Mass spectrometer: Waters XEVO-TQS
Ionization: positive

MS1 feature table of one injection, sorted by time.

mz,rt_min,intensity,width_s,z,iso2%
528.488,6.70,3.4e6,8,-,-
125.100,6.72,1.8e7,35,-,-
124.972,6.72,1.7e7,35,-,-
124.780,6.72,1.7e7,30,-,-
125.292,6.72,1.5e7,35,-,-
125.356,6.72,1.3e7,33,-,-
125.420,6.72,1.2e7,36,-,-
124.588,6.72,9.6e6,39,-,-
112.036,6.72,4.3e6,16,-,-
268.156,6.72,4.2e6,12,-,-
109.026,6.72,4.0e6,51,-,-
148.602,6.72,3.8e6,11,-,-
124.844,6.73,1.5e7,37,-,-
125.036,6.73,1.5e7,33,-,-
124.716,6.73,1.3e7,36,-,-
124.652,6.73,1.2e7,36,-,-
260.984,6.73,4.7e6,8,-,-
215.008,6.73,4.3e6,8,-,-
261.304,6.73,4.0e6,14,-,-
261.112,6.73,3.9e6,10,-,-
147.001,6.73,3.9e6,8,-,-
672.279,6.73,3.7e6,6,-,-
148.987,6.73,3.7e6,9,-,-
218.786,6.73,3.5e6,9,-,-
69.704,6.75,6.5e6,53,-,-
96.922,6.75,5.9e6,16,-,-
390.003,6.75,4.4e6,16,-,-
148.794,6.75,4.2e6,17,-,-
259.127,6.75,3.6e6,18,-,-
268.091,6.75,3.6e6,7,-,-
152.701,6.75,3.5e6,13,-,-
268.284,6.75,3.5e6,6,-,-
241.198,6.75,3.3e6,5,-,-
242.991,6.77,5.1e6,28,-,-
146.937,6.77,4.2e6,15,-,-
181.197,6.77,4.1e6,9,-,-
94.681,6.77,4.0e6,35,-,-
139.829,6.77,3.5e6,12,-,-
218.850,6.77,3.4e6,9,-,-
327.256,6.77,3.3e6,10,-,-
125.997,6.78,5.5e6,21,-,-
242.863,6.78,5.0e6,44,-,-
193.236,6.78,4.1e6,10,-,-
528.104,6.78,3.9e6,10,-,-
261.176,6.78,3.8e6,20,-,-
60.098,6.78,3.3e6,8,-,-
242.927,6.80,5.1e6,88,-,-
267.771,6.80,4.4e6,10,-,-
284.804,6.80,3.8e6,5,-,-
175.178,6.80,3.6e6,5,-,-
70.345,6.82,5.6e6,26,-,-
295.241,6.82,4.8e6,101,-,-
243.119,6.82,4.7e6,18,-,-
294.857,6.82,4.7e6,34,-,-
192.852,6.82,4.5e6,16,-,-
112.228,6.82,4.1e6,16,-,-
181.005,6.82,4.0e6,6,-,-
259.063,6.82,4.0e6,10,-,-
132.721,6.82,3.9e6,7,-,-
267.835,6.82,3.8e6,19,-,-
55.999,6.82,3.7e6,28,-,-
672.471,6.82,3.7e6,11,-,-
177.996,6.83,8.8e6,29,-,-
178.060,6.83,8.3e6,35,-,-
177.803,6.83,7.3e6,25,-,-
178.444,6.83,5.6e6,19,-,-
176.971,6.83,4.7e6,11,-,-
97.114,6.83,4.4e6,24,-,-
672.087,6.83,4.4e6,16,-,-
209.117,6.83,3.9e6,7,-,-
60.226,6.83,3.9e6,8,-,-
274.815,6.83,3.3e6,8,-,-
111.460,6.85,1.4e7,42,-,-
70.024,6.85,8.1e6,58,-,-
69.960,6.85,7.5e6,76,-,-
177.611,6.85,6.2e6,17,-,-
90.838,6.85,5.6e6,34,-,-
219.106,6.85,5.2e6,19,-,-
57.920,6.85,5.1e6,9,-,-
95.257,6.85,5.0e6,7,-,-
242.799,6.85,4.4e6,17,-,-
148.730,6.85,4.4e6,24,-,-
111.972,6.85,4.2e6,23,-,-
174.858,6.85,3.8e6,13,-,-
178.508,6.85,3.8e6,13,-,-
178.764,6.85,3.5e6,7,-,-
136.819,6.85,3.5e6,5,-,-
178.252,6.87,8.9e6,33,-,-
69.896,6.87,8.5e6,58,-,-
177.931,6.87,7.9e6,33,-,-
295.113,6.87,5.3e6,48,-,-
146.809,6.87,4.9e6,19,-,-
178.828,6.87,4.6e6,13,-,-
215.200,6.87,4.6e6,14,-,-
133.041,6.87,4.5e6,17,-,-
219.042,6.87,4.3e6,30,-,-
82.641,6.87,4.2e6,14,-,-
193.108,6.87,4.1e6,20,-,-
111.396,6.88,1.8e7,55,-,-
110.627,6.88,1.7e7,50,-,-
118.760,6.88,7.3e6,23,-,-
177.739,6.88,6.6e6,28,-,-
90.902,6.88,6.5e6,29,-,-
118.888,6.88,6.3e6,59,-,-
119.208,6.88,6.1e6,22,-,-
179.212,6.88,5.2e6,26,-,-
285.060,6.88,5.0e6,15,-,-
119.337,6.88,4.6e6,22,-,-
193.172,6.88,4.5e6,14,-,-
118.696,6.88,4.5e6,32,-,-
55.935,6.88,4.0e6,7,-,-
58.176,6.88,3.9e6,6,-,-
512.290,6.88,3.8e6,22,-,-
294.985,6.88,3.8e6,17,-,-
177.227,6.88,3.6e6,7,-,-
110.563,6.90,1.2e7,39,-,-
118.952,6.90,7.9e6,66,-,-
178.380,6.90,7.6e6,23,-,-
118.824,6.90,6.6e6,23,-,-
69.576,6.90,6.3e6,44,-,-
90.646,6.90,5.9e6,17,-,-
111.524,6.90,5.1e6,31,-,-
672.343,6.90,5.1e6,14,-,-
175.242,6.90,5.1e6,9,-,-
55.871,6.90,4.9e6,4,-,-
214.944,6.90,4.8e6,9,-,-
110.499,6.90,4.5e6,21,-,-
195.157,6.90,4.3e6,14,-,-
179.276,6.90,4.2e6,25,-,-
175.306,6.90,4.1e6,11,-,-
179.084,6.90,4.1e6,14,-,-
109.154,6.90,3.9e6,7,-,-
178.124,6.92,9.4e6,22,-,-
178.316,6.92,8.6e6,26,-,-
69.832,6.92,7.6e6,73,-,-
178.188,6.92,7.5e6,34,-,-
177.675,6.92,7.2e6,24,-,-
112.164,6.92,6.0e6,12,-,-
58.048,6.92,5.2e6,13,-,-
149.307,6.92,5.0e6,8,-,-
108.962,6.92,5.0e6,14,-,-
123.243,6.92,4.9e6,9,-,-
512.226,6.92,4.4e6,19,-,-
209.181,6.92,4.2e6,10,-,-
109.282,6.92,3.9e6,8,-,-
69.768,6.93,7.6e6,70,-,-
91.030,6.93,6.4e6,28,-,-
91.223,6.93,5.8e6,33,-,-
90.966,6.93,5.7e6,37,-,-
91.094,6.93,5.5e6,53,-,-
280.001,6.93,4.7e6,22,-,-
165.252,6.93,4.4e6,15,-,-
218.914,6.93,4.2e6,9,-,-
672.023,6.93,3.8e6,14,-,-
277.632,6.93,3.6e6,14,-,-
177.867,6.95,7.8e6,31,-,-
70.153,6.95,7.7e6,51,-,-
218.850,6.95,5.2e6,7,-,-
90.710,6.95,4.9e6,20,-,-
162.947,6.95,4.1e6,7,-,-
91.351,6.95,3.9e6,12,-,-
137.268,6.95,3.4e6,12,-,-
528.296,6.95,3.4e6,10,-,-
99.356,6.97,1.5e7,13,-,-
139.829,6.97,6.9e6,26,-,-
139.637,6.97,6.3e6,17,-,-
70.281,6.97,6.1e6,54,-,-
91.159,6.97,5.4e6,19,-,-
243.247,6.97,4.7e6,30,-,-
316.883,6.97,4.2e6,8,-,-
139.957,6.98,6.6e6,53,-,-
139.893,6.98,6.4e6,29,-,-
140.213,6.98,6.1e6,21,-,-
280.129,6.98,4.3e6,10,-,-
112.100,6.98,4.1e6,16,-,-
56.063,6.98,4.0e6,20,-,-
165.060,6.98,4.0e6,10,-,-
214.880,6.98,3.8e6,12,-,-
704.353,6.98,3.8e6,4,-,-
195.221,6.98,3.4e6,7,-,-
291.207,6.98,3.4e6,9,-,-
353.059,6.98,3.4e6,8,-,-
69.640,7.00,6.9e6,55,-,-
140.021,7.00,6.9e6,41,-,-
139.573,7.00,5.8e6,23,-,-
233.002,7.00,5.0e6,21,-,-
140.277,7.00,4.9e6,21,-,-
215.136,7.00,4.7e6,16,-,-
289.030,7.00,4.2e6,5,-,-
98.459,7.02,1.7e7,12,-,-
58.497,7.02,1.2e7,44,-,-
140.149,7.02,6.1e6,18,-,-
672.215,7.02,5.5e6,7,-,-
139.509,7.02,4.9e6,21,-,-
630.666,7.02,4.9e6,17,-,-
60.162,7.02,3.9e6,11,-,-
446.154,7.02,3.8e6,12,-,-
261.176,7.02,3.7e6,7,-,-
528.488,7.02,3.3e6,9,-,-
139.701,7.03,5.6e6,20,-,-
146.681,7.03,4.2e6,8,-,-
80.976,7.03,4.1e6,9,-,-
163.075,7.03,3.6e6,13,-,-
112.036,7.03,3.4e6,14,-,-
140.085,7.05,7.2e6,27,-,-
219.106,7.05,5.5e6,18,-,-
218.978,7.05,5.4e6,35,-,-
233.066,7.05,5.3e6,18,-,-
512.162,7.05,4.4e6,11,-,-
205.403,7.05,4.4e6,8,-,-
146.745,7.05,4.3e6,20,-,-
70.921,7.05,3.8e6,9,-,-
285.060,7.05,3.7e6,10,-,-
279.617,7.07,6.3e6,65,-,-
90.774,7.07,5.5e6,27,-,-
178.956,7.07,5.2e6,18,-,-
671.959,7.07,4.7e6,8,-,-
259.191,7.07,4.3e6,34,-,-
58.112,7.07,4.1e6,22,-,-
164.996,7.08,4.9e6,18,-,-
226.086,7.08,4.6e6,16,-,-
215.008,7.08,4.5e6,43,-,-
193.172,7.08,4.4e6,9,-,-
57.984,7.08,4.4e6,17,-,-
704.609,7.08,4.3e6,8,-,-
151.100,7.08,4.1e6,16,-,-
243.055,7.08,4.1e6,33,-,-
260.728,7.08,4.0e6,8,-,-
166.661,7.10,6.8e6,37,-,-
91.287,7.10,5.7e6,29,-,-
259.127,7.10,5.5e6,21,-,-
55.999,7.10,5.3e6,8,-,-
219.234,7.10,4.8e6,11,-,-
280.065,7.10,4.6e6,47,-,-
175.050,7.10,4.4e6,21,-,-
56.127,7.10,4.4e6,11,-,-
260.984,7.10,4.1e6,11,-,-
146.809,7.10,3.9e6,5,-,-
57.792,7.10,3.7e6,7,-,-
139.445,7.12,5.4e6,22,-,-
152.893,7.12,4.7e6,8,-,-
230.120,7.12,4.5e6,7,-,-
601.217,7.12,4.2e6,7,-,-
226.214,7.12,4.1e6,5,-,-
209.053,7.12,3.9e6,13,-,-
59.393,7.13,1.7e7,93,-,-
70.089,7.13,8.2e6,55,-,-
243.183,7.13,5.7e6,12,-,-
133.105,7.13,5.3e6,23,-,-
672.471,7.13,5.1e6,11,-,-
191.187,7.13,4.5e6,10,-,-
229.928,7.13,3.8e6,14,-,-
279.809,7.13,3.8e6,22,-,-
511.906,7.13,3.6e6,8,-,-
225.830,7.15,5.0e6,10,-,-
82.705,7.15,4.6e6,17,-,-
100.316,7.15,4.3e6,10,-,-
215.264,7.15,4.2e6,21,-,-
195.029,7.15,3.8e6,13,-,-
179.020,7.17,5.3e6,18,-,-
100.060,7.17,3.7e6,10,-,-
193.108,7.17,3.6e6,4,-,-
139.765,7.19,6.5e6,30,-,-
512.354,7.19,5.5e6,30,-,-
190.995,7.19,4.9e6,9,-,-
179.148,7.19,4.7e6,9,-,-
512.546,7.20,5.2e6,13,-,-
218.786,7.20,5.0e6,11,-,-
241.070,7.20,4.7e6,15,-,-
672.407,7.20,4.6e6,9,-,-
672.023,7.20,4.6e6,11,-,-
175.242,7.20,4.4e6,17,-,-
261.048,7.20,4.3e6,21,-,-
176.971,7.20,4.2e6,10,-,-
672.087,7.20,3.9e6,11,-,-
132.657,7.20,3.8e6,6,-,-
56.255,7.20,3.5e6,10,-,-
109.090,7.22,4.7e6,56,-,-
259.063,7.22,4.6e6,19,-,-
94.681,7.22,4.5e6,7,-,-
209.117,7.22,4.5e6,8,-,-
258.743,7.22,4.1e6,6,-,-
71.177,7.22,3.9e6,7,-,-
71.049,7.24,6.1e6,9,-,-
233.130,7.24,4.0e6,10,-,-
177.227,7.24,3.9e6,7,-,-
167.237,7.25,1.1e7,33,-,-
148.794,7.25,5.5e6,9,-,-
151.228,7.25,5.0e6,7,-,-
99.996,7.25,4.8e6,9,-,-
175.306,7.25,4.6e6,12,-,-
214.752,7.25,4.2e6,30,-,-
164.932,7.25,4.2e6,6,-,-
164.868,7.25,4.1e6,9,-,-
230.440,7.25,3.9e6,9,-,-
209.181,7.25,3.8e6,14,-,-
226.278,7.27,4.7e6,13,-,-
243.119,7.27,4.6e6,16,-,-
226.342,7.27,4.0e6,13,-,-
242.991,7.27,3.8e6,8,-,-
153.021,7.29,5.1e6,31,-,-
512.034,7.29,4.8e6,43,-,-
215.072,7.29,4.6e6,11,-,-
280.001,7.29,4.3e6,9,-,-
279.873,7.29,4.3e6,16,-,-
230.248,7.29,4.2e6,10,-,-
229.992,7.29,4.2e6,8,-,-
108.834,7.29,4.0e6,9,-,-
249.330,7.29,3.9e6,10,-,-
161.218,7.29,3.7e6,10,-,-
109.218,7.30,6.6e6,45,-,-
193.108,7.30,4.3e6,6,-,-
429.251,7.30,3.8e6,8,-,-
260.856,7.30,3.8e6,9,-,-
295.113,7.32,5.2e6,20,-,-
512.162,7.32,4.6e6,13,-,-
269.372,7.32,4.6e6,9,-,-
100.252,7.32,4.4e6,28,-,-
95.321,7.32,4.4e6,19,-,-
269.308,7.32,4.1e6,9,-,-
275.135,7.32,3.8e6,8,-,-
528.296,7.32,3.8e6,13,-,-
175.050,7.34,5.5e6,15,-,-
107.105,7.34,4.5e6,15,-,-
195.221,7.34,4.5e6,29,-,-
295.241,7.35,6.5e6,15,-,-
268.732,7.35,5.2e6,18,-,-
56.063,7.35,5.2e6,11,-,-
195.285,7.35,5.1e6,8,-,-
214.944,7.35,5.0e6,22,-,-
631.242,7.35,4.6e6,10,-,-
249.074,7.35,4.5e6,10,-,-
125.420,7.35,4.4e6,6,-,-
209.053,7.35,4.1e6,8,-,-
268.924,7.37,5.8e6,29,-,-
268.988,7.37,5.4e6,22,-,-
119.144,7.39,6.6e6,58,-,-
258.935,7.39,6.3e6,14,-,-
242.735,7.39,4.8e6,19,-,-
277.760,7.39,4.4e6,7,-,-
631.050,7.39,4.4e6,6,-,-
55.999,7.39,4.2e6,11,-,-
268.284,7.40,1.9e7,36,-,-
267.899,7.40,1.7e7,49,-,-
267.707,7.40,1.4e7,37,-,-
268.476,7.40,9.9e6,53,-,-
136.691,7.40,7.7e6,40,-,-
137.332,7.40,6.8e6,32,-,-
294.985,7.40,5.1e6,19,-,-
268.668,7.40,4.9e6,14,-,-
317.075,7.40,4.8e6,10,-,-
317.267,7.40,4.6e6,19,-,-
268.220,7.42,1.9e7,37,-,-
267.643,7.42,1.3e7,23,-,-
137.075,7.42,7.3e6,45,-,-
242.863,7.42,6.3e6,7,-,-
601.473,7.42,5.0e6,18,-,-
192.980,7.42,5.0e6,8,-,-
179.084,7.42,4.8e6,13,-,-
82.641,7.42,4.6e6,26,-,-
269.244,7.42,4.4e6,17,-,-
214.816,7.42,4.3e6,10,-,-
294.792,7.42,4.2e6,9,-,-
267.771,7.44,1.6e7,35,-,-
267.579,7.44,9.7e6,36,-,-
180.813,7.44,7.5e6,27,-,-
69.704,7.44,5.0e6,6,-,-
139.829,7.44,4.7e6,7,-,-
179.276,7.44,4.7e6,21,-,-
601.601,7.44,4.6e6,18,-,-
70.729,7.44,4.0e6,28,-,-
180.749,7.45,8.0e6,28,-,-
119.272,7.45,6.6e6,49,-,-
190.867,7.45,5.8e6,13,-,-
269.116,7.45,5.5e6,7,-,-
121.066,7.45,5.4e6,6,-,-
90.902,7.45,5.3e6,9,-,-
83.345,7.45,5.1e6,6,-,-
165.188,7.45,4.6e6,8,-,-
121.258,7.45,4.4e6,5,-,-
268.348,7.47,1.7e7,42,-,-
268.028,7.47,1.7e7,42,-,-
267.963,7.47,1.6e7,45,-,-
268.412,7.47,1.4e7,29,-,-
83.217,7.47,5.5e6,22,-,-
269.052,7.47,5.4e6,16,-,-
295.049,7.47,5.1e6,46,-,-
214.176,7.47,5.0e6,7,-,-
219.106,7.47,4.7e6,7,-,-
674.200,7.47,4.6e6,8,-,-
139.445,7.47,4.3e6,11,-,-
268.156,7.49,1.8e7,46,-,-
181.261,7.49,1.1e7,28,-,-
179.148,7.49,5.0e6,8,-,-
316.947,7.49,4.9e6,12,-,-
242.927,7.49,4.8e6,9,-,-
268.796,7.49,4.8e6,23,-,-
122.923,7.49,4.4e6,11,-,-
118.504,7.49,4.4e6,7,-,-
181.325,7.50,1.1e7,27,-,-
